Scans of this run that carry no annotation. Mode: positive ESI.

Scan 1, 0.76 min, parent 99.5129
79.021 -- 225
80.993 -- 200
87.005 -- 735
88.024 -- 1000
89.004 -- 294
90.018 -- 220
93.858 -- 192
96.011 -- 539
97.011 -- 522
97.030 -- 351

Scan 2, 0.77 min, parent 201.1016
109.053 -- 134
115.988 -- 206
132.102 -- 294
132.954 -- 139
138.136 -- 170
141.959 -- 727
153.957 -- 180
155.976 -- 124
157.133 -- 438
158.985 -- 191
159.946 -- 263
159.969 -- 247
169.019 -- 263
177.960 -- 196
179.009 -- 289
184.992 -- 495
191.066 -- 263
192.012 -- 258
198.148 -- 232
201.100 -- 1000

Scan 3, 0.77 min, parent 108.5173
86.005 -- 1000
87.005 -- 768
98.011 -- 985
100.027 -- 1000

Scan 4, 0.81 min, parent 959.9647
297.115 -- 173
365.415 -- 37
416.867 -- 247
425.853 -- 167
437.953 -- 290
519.014 -- 222
545.832 -- 333
663.691 -- 241
675.750 -- 148
689.054 -- 148
691.086 -- 56
724.696 -- 271
727.819 -- 315
754.674 -- 204
774.003 -- 185
793.537 -- 117
836.685 -- 185
853.839 -- 222
854.222 -- 80
875.649 -- 154
935.743 -- 185
936.047 -- 167
943.824 -- 296
956.379 -- 228
958.003 -- 161
959.952 -- 1000

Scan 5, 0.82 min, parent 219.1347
86.097 -- 452
95.062 -- 469
96.063 -- 426
97.065 -- 400
132.102 -- 939
141.001 -- 391
159.971 -- 669
176.114 -- 756
183.788 -- 591
202.074 -- 557
203.087 -- 330
219.138 -- 1000

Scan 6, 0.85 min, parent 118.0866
117.970 -- 226
118.086 -- 1000

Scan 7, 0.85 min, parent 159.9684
97.970 -- 466
99.079 -- 449
113.962 -- 746
115.056 -- 458
123.037 -- 373
124.943 -- 475
130.976 -- 373
158.044 -- 559
159.967 -- 1000

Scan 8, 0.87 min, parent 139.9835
80.946 -- 200
82.027 -- 228
84.962 -- 205
97.061 -- 214
102.973 -- 191
116.967 -- 293
117.966 -- 265
120.960 -- 177
120.978 -- 214
121.038 -- 256
139.980 -- 1000

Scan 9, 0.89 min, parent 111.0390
87.003 -- 875
88.020 -- 625
92.984 -- 875
96.006 -- 917
99.015 -- 1000
105.014 -- 222

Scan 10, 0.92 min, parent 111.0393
74.976 -- 278
87.003 -- 300
89.989 -- 139
96.011 -- 401
99.014 -- 1000
99.081 -- 75
100.033 -- 353
109.039 -- 251

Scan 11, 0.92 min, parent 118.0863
98.962 -- 91
118.085 -- 1000

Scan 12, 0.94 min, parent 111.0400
97.026 -- 521
99.013 -- 1000
100.016 -- 709
101.027 -- 222

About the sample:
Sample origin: Homo sapiens
Acquired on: maXis
Treatment: common beauty products applied
Time: week 5.5
Material: skin swab, Foot
Method: C18 positive ESI, maXis Q-TOF
Clinical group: healthy
Dataset: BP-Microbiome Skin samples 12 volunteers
